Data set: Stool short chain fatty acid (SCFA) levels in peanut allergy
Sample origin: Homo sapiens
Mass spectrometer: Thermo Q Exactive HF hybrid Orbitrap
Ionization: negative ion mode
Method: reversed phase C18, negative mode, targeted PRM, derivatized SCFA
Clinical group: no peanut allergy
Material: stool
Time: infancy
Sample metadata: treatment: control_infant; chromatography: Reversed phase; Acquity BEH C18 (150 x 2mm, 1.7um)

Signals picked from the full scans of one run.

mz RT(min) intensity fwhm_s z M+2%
227.5647 8.21 1.8e4 3 - -
228.9595 8.21 1.7e4 4 - -
157.0497 8.21 1.6e4 6 - -
172.0971 8.21 1.3e4 7 - -
200.9328 8.22 2.9e4 4 - -
254.9265 8.22 2.5e4 7 - -
459.1580 8.22 2.3e4 3 - -
308.9164 8.22 2.1e4 70 - -
324.9986 8.22 2.0e4 4 - -
394.8915 8.22 1.6e4 8 - -
175.9680 8.22 1.4e4 8 - -
359.8713 8.22 1.4e4 8 - -
305.0336 8.22 2.3e4 6 - -
260.0775 8.22 2.0e4 5 - -
427.9884 8.23 2.6e4 4 - -
232.9348 8.23 2.6e4 52 - -
181.9369 8.23 1.4e4 7 - -
486.1772 8.24 2.3e4 1 - -
367.0108 8.24 1.4e4 3 - -
311.0961 8.24 1.3e4 5 - -
180.0407 8.24 1.3e4 4 - -
174.9974 8.24 1.8e4 2 - -
323.0012 8.24 1.6e4 3 - -
185.0812 8.24 1.5e4 2 - -
361.8725 8.25 2.2e4 62 - -
154.9178 8.25 1.6e4 47 - -
250.1448 8.25 2.1e4 63 - -
494.1201 8.25 2.0e4 3 - -
255.9219 8.25 1.5e4 16 - -
496.1169 8.25 1.2e4 1 - -
307.0315 8.25 1.1e4 1 - -
230.7661 8.25 1.1e4 3 - -
225.9154 8.25 8.6e3 5 - -
240.9108 8.25 7.6e3 43 - -
180.9229 8.26 1.6e4 7 - -
168.0294 8.26 1.4e4 14 - -
298.8874 8.26 1.3e4 5 - -
229.8740 8.26 1.2e4 61 - -
222.8859 8.26 1.1e4 5 - -
235.8608 8.26 1.1e4 6 - -
376.9040 8.26 1.1e4 19 - -
234.7613 8.26 1.1e4 2 - -
232.7635 8.26 1.0e4 4 - -
325.9012 8.26 9.1e3 60 - -
275.9062 8.26 8.5e3 18 - -
330.1097 8.26 2.3e4 3 - -
320.9768 8.26 1.9e4 4 - -
176.8165 8.26 1.5e4 8 - -
230.8997 8.26 1.3e4 61 - -
437.8489 8.26 1.1e4 2 - -
248.9093 8.26 1.1e4 2 - -
187.0137 8.26 8.8e3 3 - -
356.9242 8.26 8.2e3 6 - -
201.9319 8.26 6.5e3 13 - -
297.9009 8.27 1.1e4 25 - -
188.9325 8.27 1.1e4 11 - -
187.9338 8.27 9.7e3 27 - -
200.9858 8.27 7.8e3 11 - -
402.8990 8.27 7.0e3 6 - -
385.9390 8.27 5.3e3 4 - -
265.0307 8.27 1.1e4 46 - -
215.0922 8.27 9.1e3 2 - -
282.9498 8.27 8.1e3 60 - -
290.8736 8.27 7.9e3 60 - -
309.8702 8.27 7.3e3 17 - -
191.1072 8.27 6.8e3 60 - -
320.8863 8.27 6.5e3 4 - -
283.1011 8.27 6.4e3 4 - -
235.9442 8.28 2.3e4 65 - -
339.9084 8.28 9.6e3 14 - -
157.0861 8.28 6.7e3 33 - -
488.1542 8.28 6.6e3 2 - -
154.8976 8.28 1.2e4 62 - -
242.8745 8.28 7.5e3 2 - -
339.1274 8.28 5.8e3 4 - -
210.9495 8.28 5.7e3 15 - -
215.9262 8.28 5.6e3 8 - -
322.1601 8.29 2.1e4 4 - -
235.9900 8.29 9.2e3 3 - -
249.9048 8.29 9.1e3 13 - -
292.9869 8.29 8.6e3 47 - -
299.1323 8.29 8.3e3 5 - -
198.0788 8.29 6.9e3 17 - -
190.9040 8.29 6.4e3 37 - -
241.8919 8.30 2.4e4 63 - -
204.9562 8.30 5.6e3 2 - -
445.1119 8.30 9.5e3 3 - -
209.8334 8.31 1.4e4 59 - -
301.9345 8.31 5.9e3 3 - -
273.1346 8.31 5.5e3 2 - -
228.1602 8.32 2.7e4 5 - -
217.8652 8.32 2.6e4 60 - -
297.1167 8.32 1.4e4 5 - -
179.9020 8.32 6.2e3 8 - -
234.9340 8.32 5.9e3 9 - -
464.8788 8.32 5.6e3 3 - -
313.1118 8.33 2.8e4 6 - -
205.0114 8.33 5.7e3 26 - -
271.9212 8.33 2.5e4 64 - -
242.8746 8.33 5.6e3 3 - -
369.8612 8.33 5.3e3 8 - -
323.0572 8.33 2.0e4 9 - -
266.9102 8.33 7.1e3 36 - -
210.0404 8.33 5.4e3 5 - -
257.0654 8.34 1.0e4 9 - -
322.9045 8.34 7.4e3 38 - -
287.9058 8.34 6.6e3 56 - -
168.9194 8.34 5.7e3 3 - -
215.1285 8.34 5.4e3 9 - -
360.9746 8.34 5.3e3 4 - -
256.0730 8.35 2.8e4 9 - -
180.9293 8.35 7.8e3 5 - -
229.1443 8.35 5.5e3 12 - -
241.8824 8.36 1.5e4 60 - -
261.0591 8.36 8.6e3 7 - -
171.8312 8.36 8.0e3 5 - -
160.8412 8.36 6.4e3 46 - -
210.9832 8.37 7.1e3 54 - -
411.1463 8.37 1.9e4 5 - -
293.8850 8.37 1.4e4 60 - -
174.9141 8.37 1.3e4 4 - -
174.9975 8.37 1.1e4 1 - -
327.9741 8.37 1.1e4 54 - -
324.8824 8.37 8.5e3 60 - -
235.8613 8.37 8.5e3 4 - -
445.2006 8.37 7.4e3 2 - -
307.1414 8.37 7.3e3 3 - -
417.9253 8.37 5.8e3 4 - -
314.9242 8.37 5.3e3 2 - -
385.9392 8.38 5.4e3 5 - -
384.8847 8.38 5.3e3 6 - -
316.8875 8.38 6.3e3 11 - -
190.0139 8.39 5.5e3 6 - -
231.0872 8.39 5.3e3 6 - -
227.1286 8.39 6.8e3 24 - -
159.8930 8.39 6.6e3 23 - -
328.8947 8.39 6.4e3 40 - -
367.9067 8.39 5.8e3 9 - -
168.8355 8.39 5.4e3 7 - -
341.1066 8.40 9.6e3 19 - -
279.9548 8.40 8.2e3 26 - -
242.8747 8.40 7.1e3 3 - -
171.0192 8.40 5.3e3 5 - -
165.0549 8.40 6.9e3 51 - -
385.9763 8.41 1.1e4 4 - -
458.1435 8.41 8.7e3 2 - -
257.1395 8.41 1.1e4 7 - -
162.9117 8.41 5.8e3 18 - -
267.8870 8.41 5.6e3 12 - -
379.1936 8.42 1.5e4 3 - -
207.0659 8.42 9.5e3 12 - -
228.0956 8.42 6.3e3 4 - -
402.8991 8.42 5.7e3 7 - -
352.1746 8.42 1.0e4 3 - -
171.8312 8.43 7.8e3 7 - -
409.1307 8.43 6.6e3 3 - -
236.9362 8.43 5.3e3 4 - -
315.1915 8.43 8.5e3 2 - -
358.1779 8.43 6.2e3 7 - -
259.1552 8.44 1.1e4 5 - -
325.1117 8.44 9.2e3 6 - -
179.9805 8.44 5.8e3 15 - -
187.8730 8.44 7.9e3 59 - -
180.9294 8.44 6.9e3 7 - -
338.0998 8.45 1.2e4 4 - -
235.8614 8.45 8.0e3 6 - -
322.1602 8.46 1.8e4 5 - -
234.7614 8.46 6.3e3 4 - -
475.0754 8.46 1.5e4 3 - -
221.9209 8.46 7.9e3 3 - -
230.7661 8.46 6.2e3 4 - -
392.8701 8.46 6.1e3 3 - -
169.0499 8.46 5.8e3 24 - -
468.8971 8.46 5.4e3 11 - -
180.8121 8.46 5.4e3 7 - -
219.9230 8.47 2.2e4 3 - -
418.1144 8.47 1.7e4 3 - -
353.1432 8.47 1.1e4 5 - -
232.7637 8.47 9.9e3 5 - -
182.9210 8.47 8.8e3 60 - -
173.1177 8.47 5.8e3 10 - -
387.8760 8.47 5.6e3 21 - -
255.0333 8.48 5.4e3 5 - -
250.8875 8.48 1.3e4 61 - -
174.9140 8.48 1.2e4 6 - -
415.1018 8.48 7.2e3 2 - -
179.9020 8.48 5.8e3 25 - -
427.1263 8.49 5.6e3 2 - -
358.8612 8.49 5.6e3 13 - -
156.0657 8.49 5.6e3 17 - -
171.8306 8.50 5.9e3 3 - -
244.8881 8.50 5.4e3 9 - -
306.0734 8.50 2.0e4 3 - -
368.0868 8.50 6.9e3 2 - -
336.0761 8.50 2.0e4 3 - -
242.8748 8.50 6.6e3 5 - -
229.0716 8.50 6.2e3 10 - -
338.0732 8.50 6.0e3 2 - -
265.8510 8.51 1.5e4 59 - -
235.9904 8.52 9.4e3 10 - -
433.8712 8.52 1.4e4 61 - -
356.1623 8.52 5.3e3 4 - -
171.8311 8.53 7.1e3 4 - -
180.9293 8.53 7.0e3 5 - -
219.8623 8.53 5.7e3 21 - -
228.0957 8.53 5.5e3 10 - -
307.1414 8.55 2.9e4 3 - -
174.9142 8.55 1.3e4 4 - -
331.1553 8.55 9.0e3 7 - -
235.8614 8.55 8.6e3 4 - -
370.1369 8.55 6.7e3 2 - -
273.9235 8.55 5.5e3 10 - -
309.8797 8.55 1.1e4 59 - -
243.1601 8.56 6.2e3 14 - -
295.8819 8.56 5.7e3 28 - -
252.1151 8.56 1.9e4 3 - -
168.8355 8.56 6.4e3 11 - -
204.9662 8.56 6.4e3 50 - -
365.8894 8.57 5.9e3 7 - -
298.1206 8.57 1.5e4 3 - -
315.1112 8.57 1.0e4 3 - -
429.8599 8.57 1.0e4 37 - -
170.8325 8.57 9.0e3 14 - -
255.1239 8.58 1.2e4 12 - -
292.9091 8.58 1.0e4 60 - -
150.9459 8.58 8.8e3 61 - -
242.8746 8.58 7.6e3 3 - -
201.9319 8.58 6.1e3 31 - -
299.0959 8.58 6.0e3 6 - -
297.1168 8.58 1.6e4 5 - -
166.0137 8.58 6.8e3 46 - -
399.9201 8.59 8.5e3 50 - -
237.9243 8.59 5.4e3 16 - -
235.9907 8.59 9.1e3 5 - -
189.9205 8.60 1.2e4 49 - -
218.9341 8.61 6.1e3 47 - -
456.1279 8.61 6.1e3 2 - -
248.8871 8.61 5.4e3 10 - -
174.0013 8.61 9.8e3 60 - -
364.8780 8.61 7.5e3 58 - -
291.8839 8.61 1.2e4 38 - -
153.9324 8.61 5.9e3 2 - -
463.1226 8.62 1.2e4 4 - -
488.0998 8.62 7.5e3 2 - -
180.9293 8.62 7.2e3 10 - -
468.8971 8.62 6.8e3 5 - -
171.8309 8.62 9.1e3 4 - -
156.9149 8.62 5.5e3 9 - -
302.8992 8.63 1.9e4 63 - -
369.9059 8.63 7.9e3 59 - -
247.0836 8.63 7.4e3 3 - -
259.0137 8.63 6.4e3 26 - -
187.0137 8.63 5.7e3 33 - -
293.0895 8.63 5.5e3 2 - -
353.1430 8.64 1.1e4 9 - -
235.8615 8.64 9.2e3 9 - -
320.8863 8.64 5.3e3 3 - -
222.0518 8.66 2.0e4 3 - -
386.8628 8.66 5.9e3 4 - -
215.9262 8.66 5.3e3 4 - -
282.9536 8.67 6.1e3 5 - -
411.8940 8.67 5.6e3 27 - -
204.9562 8.67 5.6e3 5 - -
160.8919 8.67 6.0e3 35 - -
271.1554 8.67 5.6e3 9 - -
485.9945 8.68 2.4e4 3 - -
212.1005 8.68 2.4e4 13 - -
485.0052 8.68 2.3e4 3 - -
174.9142 8.68 1.4e4 9 - -
223.9181 8.68 6.7e3 3 - -
409.1307 8.68 6.6e3 7 - -
269.1396 8.68 6.0e3 2 - -
234.7613 8.68 5.5e3 4 - -
245.1029 8.68 5.4e3 3 - -
388.1034 8.68 2.7e4 3 - -
487.0029 8.68 1.6e4 3 - -
342.1464 8.68 1.0e4 8 - -
209.9350 8.68 8.5e3 58 - -
297.8976 8.68 6.8e3 2 - -
447.2217 8.69 1.1e4 13 - -
445.0649 8.69 1.0e4 3 - -
491.0705 8.69 7.2e3 2 - -
221.9208 8.69 1.5e4 4 - -
373.1560 8.69 1.1e4 3 - -
346.1370 8.69 7.9e3 2 - -
283.1011 8.69 7.2e3 3 - -
472.0839 8.69 6.9e3 2 - -
230.7661 8.69 6.7e3 3 - -
180.8124 8.69 5.8e3 6 - -
352.8539 8.70 2.5e4 63 - -
341.1067 8.70 6.7e3 18 - -
166.9259 8.70 6.0e3 11 - -
198.0788 8.70 5.6e3 23 - -
391.8972 8.70 8.5e3 35 - -
232.7637 8.70 8.1e3 7 - -
167.1069 8.70 1.4e4 13 - -
347.0727 8.70 9.6e3 13 - -
316.8876 8.70 5.7e3 5 - -
247.0742 8.71 7.6e3 17 - -
227.0381 8.71 7.6e3 60 - -
229.9371 8.71 6.6e3 5 - -
280.0885 8.71 6.1e3 12 - -
411.8550 8.71 5.5e3 10 - -
241.1323 8.72 8.3e3 3 - -
269.0564 8.72 6.0e3 8 - -
468.8969 8.72 5.9e3 4 - -
453.0937 8.73 6.1e3 2 - -
267.9088 8.74 8.3e3 59 - -
179.0343 8.74 7.1e3 50 - -
163.8966 8.74 2.6e4 60 - -
174.9964 8.74 1.4e4 11 - -
165.8936 8.74 9.5e3 59 - -
485.1045 8.74 7.1e3 2 - -
349.9376 8.74 2.6e4 62 - -
309.8566 8.74 7.3e3 59 - -
212.9105 8.74 6.0e3 6 - -
269.1396 8.74 5.9e3 9 - -
180.9294 8.75 7.3e3 5 - -
365.8894 8.75 6.5e3 10 - -
198.0928 8.75 1.4e4 3 - -
171.8312 8.75 8.7e3 9 - -
247.9236 8.76 1.4e4 59 - -
249.9048 8.76 8.4e3 39 - -
224.8827 8.76 5.9e3 38 - -
461.1598 8.76 5.6e3 6 - -
373.1506 8.77 8.0e3 8 - -
205.0115 8.77 5.8e3 8 - -
356.9243 8.78 6.2e3 27 - -
174.9143 8.78 1.2e4 5 - -
235.8614 8.78 8.8e3 6 - -
273.9235 8.78 5.3e3 13 - -
488.0999 8.78 1.5e4 3 - -
162.8382 8.78 5.7e3 16 - -
242.8747 8.79 6.8e3 10 - -
341.1607 8.79 6.1e3 8 - -
207.0507 8.79 5.6e3 5 - -
425.1621 8.80 9.8e3 7 - -
262.9118 8.80 2.6e4 63 - -
235.9904 8.81 9.0e3 13 - -
171.8312 8.81 8.7e3 4 - -
469.2810 8.81 8.4e3 2 - -
156.8946 8.81 8.3e3 60 - -
359.1709 8.81 5.3e3 7 - -
153.9324 8.81 5.3e3 5 - -
213.1129 8.81 7.7e3 25 - -
419.1074 8.82 7.0e3 2 - -
190.0139 8.82 5.5e3 2 - -
356.1114 8.82 1.1e4 3 - -
236.0675 8.82 5.9e3 2 - -
322.8933 8.82 5.8e3 4 - -
172.8295 8.82 5.6e3 11 - -
195.0599 8.83 5.9e3 10 - -
187.0606 8.83 5.4e3 10 - -
193.9317 8.84 6.2e3 58 - -
271.1553 8.85 5.5e3 5 - -
363.7741 8.85 1.4e4 4 - -
349.1094 8.85 6.6e3 5 - -
267.8731 8.85 2.6e4 3 - -
171.8312 8.85 9.2e3 3 - -
361.7764 8.85 9.2e3 4 - -
316.8970 8.85 5.7e3 25 - -
233.9664 8.85 5.3e3 3 - -
365.7716 8.86 9.1e3 3 - -
288.9006 8.86 6.5e3 18 - -
207.0507 8.86 6.2e3 6 - -
455.0961 8.87 1.8e4 3 - -
358.1415 8.87 1.3e4 6 - -
343.1223 8.88 2.9e4 16 - -
174.9145 8.88 1.3e4 6 - -
235.8618 8.88 9.1e3 9 - -
425.1257 8.88 7.8e3 15 - -
345.1710 8.88 6.6e3 4 - -
416.2295 8.88 6.4e3 3 - -
190.9466 8.88 9.9e3 34 - -
273.1346 8.88 5.4e3 13 - -
392.8699 8.88 5.3e3 17 - -
228.9026 8.89 1.6e4 62 - -
222.9108 8.89 6.1e3 44 - -
472.1589 8.89 8.6e3 2 - -
171.8311 8.89 8.6e3 3 - -
242.8748 8.90 6.2e3 1 - -
269.0855 8.90 5.8e3 5 - -
257.1395 8.91 1.3e4 7 - -
171.8307 8.91 7.9e3 5 - -
227.1286 8.91 7.6e3 16 - -
294.8853 8.91 6.2e3 30 - -
359.1708 8.91 5.9e3 8 - -
209.9209 8.91 5.3e3 2 - -
265.8900 8.92 1.6e4 60 - -
315.1443 8.92 7.3e3 8 - -
180.9297 8.92 7.1e3 9 - -
365.8893 8.92 6.6e3 10 - -
358.8611 8.92 5.9e3 23 - -
298.1527 8.92 5.7e3 1 - -
286.9700 8.93 9.1e3 21 - -
387.8759 8.93 5.6e3 26 - -
444.8914 8.93 5.6e3 6 - -
381.1356 8.94 1.3e4 7 - -
174.9143 8.94 1.3e4 3 - -
297.0622 8.94 6.6e3 6 - -
